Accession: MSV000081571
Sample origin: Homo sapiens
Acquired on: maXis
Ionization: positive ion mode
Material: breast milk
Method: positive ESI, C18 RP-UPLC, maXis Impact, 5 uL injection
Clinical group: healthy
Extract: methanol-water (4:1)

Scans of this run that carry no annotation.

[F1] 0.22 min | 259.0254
98.9848:8  104.1068:24  119.0267:5  123.0168:6  125.0004:85  126.0024:4  135.0346:4  143.0136:8  165.0388:4  166.0599:9  181.0317:4  184.0729:100  185.0436:4  196.0305:4  203.0355:4  217.0420:5  233.0458:3  240.0972:5

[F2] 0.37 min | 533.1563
161.0265:6  182.0334:25  191.0386:46  200.0436:23  209.0472:3  251.0606:5  261.0281:8  263.0588:27  272.0645:50  279.0391:13  281.0706:21  321.0485:14  332.0843:5  344.0845:11  353.0924:34  362.0963:100  363.1008:8  381.0709:5

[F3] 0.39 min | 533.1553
182.0333:16  191.0382:36  200.0442:24  242.0552:4  261.0276:8  263.0592:25  272.0652:39  279.0400:9  281.0695:18  321.0496:15  332.0823:3  344.0854:10  353.0934:41  354.0977:4  362.0970:100  363.0639:5  363.0977:7  381.0744:5

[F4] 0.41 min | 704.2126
145.0500:5  163.0604:14  272.0653:3  281.0693:2  325.1127:5  353.0923:5  362.0966:31  363.0982:3  365.1053:100  366.1083:6

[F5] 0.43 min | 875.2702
353.0920:4  362.0964:100  363.0981:8  533.1550:12  533.6609:4  534.1594:2

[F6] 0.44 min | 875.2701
353.0934:4  362.0967:100  363.1004:7  533.1547:10  533.6573:5

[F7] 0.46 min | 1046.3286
163.0606:8  325.1103:7  343.1236:4  353.0917:2  362.0961:100  363.0994:10  364.0963:2  365.1072:14  533.1546:45  533.6571:16  534.1569:6  534.6577:3

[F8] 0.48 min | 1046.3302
163.0612:8  325.1136:8  343.1253:6  362.0965:100  363.0997:10  364.1003:4  365.1049:17  366.1097:2  533.1544:44  533.6558:20  534.1591:9  535.1594:2

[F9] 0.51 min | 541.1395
162.9686:18  190.0229:11  205.0762:10  234.9965:20  258.9880:13  263.0552:11  271.0473:28  277.0008:100  295.0055:24  307.0096:11  337.0226:17  349.0181:16  352.0761:11  365.1023:12  379.0348:21  380.0373:10  397.0430:51  398.0410:23

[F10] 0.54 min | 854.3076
127.0573:4  138.0539:4  145.0465:2  164.0634:3  168.0646:9  186.0717:4  204.0873:56  205.0872:6  325.1094:2  365.1075:3  366.1399:21  367.1407:3  511.1625:100  512.1615:26  513.1602:4

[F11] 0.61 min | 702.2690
97.0301:3  127.0376:5  145.0494:14  163.0596:44  191.0372:5  263.0577:3  272.0654:8  281.0671:11  321.0471:3  325.1123:19  326.1174:4  343.1229:8  344.0933:2  353.0915:16  362.0966:100  363.1012:9  365.1079:22  533.1516:3

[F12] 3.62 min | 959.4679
183.1498:21  184.1516:6  185.1642:3  189.1241:8  211.1443:20  286.1753:100  287.1848:13  288.1740:3  385.2423:3  614.3257:4  729.3407:3  730.3738:3  788.1230:3  825.6270:4  858.4022:8  858.8974:4  859.3878:5  888.1693:4

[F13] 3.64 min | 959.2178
140.0736:4  143.1145:4  183.1481:25  184.1535:8  189.0879:5  189.1227:10  211.1449:29  286.1762:100  286.2307:5  287.1807:19  302.1751:5  385.2448:8  463.7578:4  606.7407:5  709.9799:6  814.6844:5  830.3666:8  858.8984:6

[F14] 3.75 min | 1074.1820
168.0628:6  183.1505:18  211.1429:30  286.1752:100  287.1808:18  338.0942:6  385.2413:11  522.7860:6  543.2710:6  751.3193:6  775.0004:7  841.5033:6  845.3787:6  845.7188:7  846.3766:7  979.4494:10  1011.1347:7  1011.8170:5

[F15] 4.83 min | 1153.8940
183.1498:40  211.1432:52  217.1334:35  226.1205:100  268.1704:28  318.1502:25  324.2321:27  340.1679:33  367.2333:40  410.2422:41  465.2098:32  566.3309:45  578.2919:28  584.3041:28  584.8060:42  890.5602:25  942.4944:29  1144.6249:27

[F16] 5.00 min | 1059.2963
101.0712:19  110.0731:18  183.1472:26  197.1320:15  200.1367:14  205.1160:16  211.1434:27  226.1184:100  227.1151:15  243.1038:13  245.1268:18  268.1649:18  323.1718:13  327.1710:14  354.1782:17  436.2549:31  511.2859:13  946.5446:14

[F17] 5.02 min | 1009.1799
115.0867:26  183.1499:53  197.1280:16  198.1266:31  211.1463:42  226.1189:100  226.1551:27  227.1185:17  245.1284:17  323.1705:27  339.2046:18  354.1760:24  436.2579:28  452.2877:14  453.2414:17  507.2208:15  511.2896:20  624.3741:30

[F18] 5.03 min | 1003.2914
110.0714:18  136.0772:14  169.1341:21  183.1513:46  197.1265:15  198.1258:38  211.1448:43  217.1342:17  226.1179:100  226.1539:16  245.1296:20  261.1235:17  323.1705:21  327.1649:23  340.1671:20  410.2373:17  436.2553:41  624.3732:23

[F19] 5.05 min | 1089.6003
183.1479:37  198.1243:18  211.1431:36  226.1183:100  245.1244:13  323.1755:11  325.1837:11  327.1662:12  340.1613:11  354.1791:11  356.1980:11  367.2311:12  410.2433:11  425.2520:10  436.2541:19  566.3120:12  624.3715:14  677.3923:10

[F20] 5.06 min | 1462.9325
183.1495:17  198.1228:28  211.1423:27  226.1199:100  309.1559:18  327.1698:22  408.2669:22  436.2532:67  437.2560:28  440.2547:25  487.2629:24  511.2844:43  598.2944:30  624.3734:44  862.4794:19  1059.6299:23  1060.6101:19  1271.6945:18

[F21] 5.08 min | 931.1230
110.0751:19  115.0875:22  169.1328:17  183.1493:68  198.1223:27  211.1460:39  226.1194:100  226.1550:19  227.1141:19  245.1296:15  280.1597:18  323.1699:23  339.1982:17  453.2461:16  511.2843:17  533.3051:15  555.3049:16  624.3713:28

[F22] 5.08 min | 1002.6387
110.0715:14  136.0748:20  169.1326:18  183.1511:31  198.1228:23  211.1440:29  226.1190:100  226.1552:14  233.1294:15  245.1311:13  309.1559:15  323.1728:19  325.1845:13  340.1628:14  354.1766:27  436.2582:22  511.2919:15  624.3657:16

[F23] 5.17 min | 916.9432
110.0726:17  183.1483:38  197.1316:16  198.1226:17  211.1457:35  212.1424:17  217.1336:16  226.1183:100  227.1191:21  309.1556:17  323.1718:32  339.2032:26  354.1827:27  436.2563:25  453.2393:17  598.3024:16  604.3306:16  624.3679:18

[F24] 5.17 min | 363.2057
106.0469:9  130.9418:7  145.0141:7  170.9130:6  183.0693:10  185.0368:6  192.0311:7  201.0794:18  203.0424:6  219.0886:32  237.1037:100  238.1077:11  247.0689:6  255.1085:16  266.9649:6  293.0553:7  327.1944:5  344.1860:7

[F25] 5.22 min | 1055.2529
110.0726:36  183.1471:24  197.1269:47  211.1439:100  226.1180:92  226.1588:23  227.1234:23  245.1292:30  323.1717:51  327.1665:36  339.2042:30  354.1799:28  436.2491:23  453.2516:22  470.2360:28  598.3188:24  624.3707:35  862.4747:37

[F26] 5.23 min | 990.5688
169.1334:37  183.1487:55  198.1218:55  211.1441:62  217.1342:29  226.1174:100  245.1272:29  294.1786:24  323.1713:43  325.1900:26  327.1600:23  408.2578:30  436.2598:45  598.3000:29  624.3765:23  640.3707:22  697.3745:31  862.4792:20

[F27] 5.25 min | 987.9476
115.0884:20  159.0928:18  183.1492:42  198.1224:24  205.1181:19  211.1441:41  213.1611:19  217.1294:19  226.1180:100  280.1803:18  309.1594:21  325.2218:18  327.1705:32  354.1751:32  436.2558:30  572.3298:20  640.3682:29  922.4761:18

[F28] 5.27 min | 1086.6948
101.0736:18  183.1485:40  211.1450:41  226.1193:100  226.1513:19  268.1311:42  280.1623:16  286.1398:25  323.1670:21  327.1645:21  354.1780:31  371.2309:25  381.2126:25  408.2594:26  436.2523:34  511.2902:22  598.3058:20  624.3698:40

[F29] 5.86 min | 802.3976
95.0861:8  109.1006:5  142.0335:6  152.0730:12  220.0377:52  221.0436:6  252.1124:5  268.0557:9  286.0702:5  337.2744:100  338.2788:26  430.1287:5  448.1164:8  467.1421:5  478.2900:5  511.2875:6  550.3221:6  556.3018:18

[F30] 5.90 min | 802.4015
81.0728:8  113.0965:7  184.0685:12  220.0372:51  247.0888:7  309.1514:11  337.2735:100  338.2798:14  406.7215:8  451.9077:6  502.0527:6  556.3172:22  558.2735:6  634.5461:9  675.0670:6  701.9780:8  712.3016:7  729.3999:7

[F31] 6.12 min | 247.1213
98.9747:7  110.9761:6  147.0090:8  149.0266:6  162.0980:8  168.0237:8  168.9473:7  183.0668:6  189.0665:6  193.1095:6  211.1077:29  212.1032:10  219.0524:6  220.9915:7  229.1133:41  230.1190:6  231.1248:7  247.1230:100

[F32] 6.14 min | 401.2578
167.0239:4  177.0181:3  177.0854:4  211.1004:17  229.0726:4  229.1089:14  230.1129:4  231.0497:3  231.1443:3  247.1211:80  247.1680:3  248.1268:5  249.1533:8  265.1317:100  266.1325:6  283.1413:17  321.0590:3  351.0059:3

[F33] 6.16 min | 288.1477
115.0529:5  170.1526:5  177.0034:4  182.9313:5  184.9448:5  189.0048:5  193.9937:6  211.0980:17  213.0051:4  229.1097:43  229.2818:5  232.0967:5  243.0686:10  247.1207:36  248.1232:9  265.1335:100  266.1377:9  283.1453:21

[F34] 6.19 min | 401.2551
131.0008:6  186.0054:5  190.9577:4  211.1014:17  229.1090:14  230.1119:8  231.0470:5  235.0718:5  235.9899:6  242.1069:6  247.1213:54  249.1573:7  265.1321:100  266.1385:7  283.1434:6  293.2051:4  304.9944:5  377.0891:5

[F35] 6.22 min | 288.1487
121.1015:6  149.0105:6  167.0186:11  179.0674:5  184.0123:6  186.1016:7  186.9922:8  211.1016:8  212.1189:5  221.0684:6  227.9357:5  229.1118:15  243.0729:7  243.1484:5  247.1227:34  265.1312:100  266.1327:9  283.1423:23

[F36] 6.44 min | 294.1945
112.9906:11  119.0022:6  131.0021:36  134.9955:5  149.0102:27  167.0226:25  183.1706:5  209.0609:5  223.0477:18  224.0478:4  239.1329:18  257.1433:26  257.2137:9  258.1447:4  259.1447:5  275.1516:100  275.2005:6  276.1536:24

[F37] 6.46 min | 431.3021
112.0284:20  131.0035:24  149.0125:46  167.0234:59  183.1765:11  203.1111:29  223.0486:100  239.1303:13  257.1438:14  257.2097:10  275.1526:86  276.1618:14  293.1652:31  294.1943:36  294.6957:9  331.1787:70  349.1917:46  350.1923:16

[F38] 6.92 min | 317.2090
105.0314:7  106.0405:4  142.9984:3  174.9926:6  182.9800:3  204.1461:4  208.9901:4  239.1345:25  257.1400:32  258.1423:5  271.0894:4  275.1520:100  276.1551:14  292.1374:4  293.1634:36  311.1904:7  315.1967:5  317.2069:5

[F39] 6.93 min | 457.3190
239.1325:14  240.1361:2  257.1428:23  258.1453:4  275.1528:100  276.1563:11  277.1552:3  277.1864:4  293.1640:42  294.1657:5  311.1725:6

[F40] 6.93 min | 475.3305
239.1310:10  257.1439:23  258.1466:5  275.1528:100  276.1560:11  293.1635:49  294.1647:4  311.1734:5  457.3215:3

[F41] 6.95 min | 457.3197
239.1307:13  257.1417:21  258.1443:3  275.1530:100  276.1572:10  277.1859:7  293.1642:41  294.1679:5  311.1745:6

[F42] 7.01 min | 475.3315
239.1304:16  257.1434:25  258.1511:4  275.1541:100  276.1553:11  293.1626:41  294.1718:8  295.1628:4  296.0453:3  311.1815:6  401.2959:2

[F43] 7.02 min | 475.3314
159.0247:3  239.1320:17  255.1133:2  257.1421:28  258.1422:5  275.1165:2  275.1540:100  275.2134:3  276.1554:25  291.1274:3  293.1621:85  294.1697:7  302.1974:2  311.1747:4  341.2101:3  439.3052:3  461.1253:2  475.3274:5

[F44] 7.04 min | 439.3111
194.9477:3  201.1853:4  239.1325:17  240.1315:3  257.1423:27  258.1442:9  262.1603:3  275.1535:100  276.1547:6  277.1560:5  279.0380:4  293.1611:50  294.1664:12  297.1066:3  311.1738:12  347.0809:4  357.0114:4  437.0962:3

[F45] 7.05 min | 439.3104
201.1845:3  219.1995:2  239.1325:14  241.9681:2  243.0728:2  257.0162:2  257.1444:18  258.1515:3  275.1535:100  276.1573:14  277.1557:5  293.1611:45  294.1667:7  311.1725:4

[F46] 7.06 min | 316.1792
148.9597:4  163.0149:4  169.0598:5  170.9974:4  189.0068:3  239.1358:14  240.1358:5  257.1413:15  258.1440:5  271.1024:5  272.0994:7  275.1539:100  276.1571:13  291.1252:6  293.1631:42  294.1660:7  309.1404:6  311.1799:4

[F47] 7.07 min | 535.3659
110.1025:4  149.0277:5  291.1285:17  308.1447:5  309.1371:15  316.9515:6  332.1902:6  335.1927:48  353.1998:100  354.2085:30  356.2152:5  361.0906:4  371.2142:23  413.8340:7  464.9627:5  485.0390:5  486.3247:5  532.2639:6

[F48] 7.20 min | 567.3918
151.9633:5  166.9897:5  207.0481:4  225.0720:5  265.1550:6  267.1580:6  268.1700:6  283.1589:24  284.1562:5  285.1758:28  301.1690:35  302.1738:7  303.1837:100  321.1936:26  322.2042:6  341.1974:8  477.2061:6  567.3887:22

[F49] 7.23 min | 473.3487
112.0284:16  131.0031:24  149.0133:24  167.0249:26  211.2089:8  217.1271:46  223.0491:61  267.1625:18  285.1725:35  285.2434:14  303.1839:100  304.1866:20  321.1946:10  322.2259:48  322.7250:10  359.2093:39  360.2108:8  377.2216:41

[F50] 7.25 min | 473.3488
112.0291:28  131.0021:28  149.0110:60  167.0218:18  217.1257:56  223.0508:93  267.1659:18  285.1722:52  285.2459:20  303.1854:100  304.1878:29  321.1958:18  322.2284:48  341.2020:22  359.2081:58  377.2224:45  378.2231:16  473.3469:51

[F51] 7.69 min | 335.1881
130.9976:9  140.9848:25  142.9989:13  146.9943:8  149.0110:13  151.0046:11  165.0005:13  169.0134:13  170.9928:13  174.9886:11  183.0306:9  185.0151:15  189.0048:16  225.0390:8  317.1792:100  318.1865:11  333.1548:10  335.1875:66

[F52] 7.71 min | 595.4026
301.1996:2  317.1786:84  318.1800:14  319.1772:3  335.1896:100  336.1930:18  337.1873:3  353.2031:3

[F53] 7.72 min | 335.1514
131.0037:11  140.9849:25  161.0079:12  165.0079:24  166.9979:18  168.9733:10  170.9927:18  174.9917:18  182.9951:12  185.0083:22  189.0059:12  189.0364:11  191.0003:10  245.1088:13  317.1774:100  318.1685:12  331.1358:12  333.1515:23

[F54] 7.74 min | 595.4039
301.2032:3  313.2709:2  317.1786:57  318.1841:15  319.2096:2  335.1891:100  336.1946:17  337.1879:4  353.2018:3

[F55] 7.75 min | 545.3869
135.1150:2  140.0644:2  141.0221:2  175.0265:2  263.2346:2  301.2043:4  317.1785:66  318.1831:18  335.1902:100  336.1900:19  337.1978:6  353.2023:3  411.1743:2

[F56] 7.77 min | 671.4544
120.9864:5  177.1144:5  220.2186:5  230.9741:6  262.0225:6  276.8559:7  317.1792:100  318.1730:5  319.1935:25  321.1948:6  335.1881:84  336.1914:24  337.2075:53  355.2104:10  356.2243:9  357.1279:6  365.1157:5  393.2394:10

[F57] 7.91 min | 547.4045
128.0800:4  155.0213:3  216.0736:4  245.0374:3  293.1778:32  294.1833:7  311.1894:94  312.1925:34  329.2000:100  330.2058:23  331.2134:6  331.2449:3  333.1869:3  340.9638:3  349.2147:3  352.2157:6  412.9667:3  545.3615:5

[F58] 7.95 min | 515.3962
95.0877:10  131.0027:21  149.0116:15  167.0247:20  223.0492:97  224.0495:11  231.1438:90  240.1506:14  295.1938:21  313.2053:34  313.2700:20  331.2155:100  332.2223:16  349.2246:24  350.2572:85  350.7567:25  387.2431:39  405.2538:33

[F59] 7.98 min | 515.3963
112.0303:14  131.0013:27  149.0126:22  167.0241:16  191.0252:10  223.0502:81  231.1413:57  313.2047:28  313.2697:18  314.2043:14  331.2157:100  332.2228:16  350.2566:82  350.7574:38  352.7548:10  387.2381:63  388.2463:15  405.2508:44

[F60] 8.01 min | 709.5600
353.2657:100  354.2698:14  363.2630:3  363.7632:3  379.2822:79  380.2842:21  381.2797:2
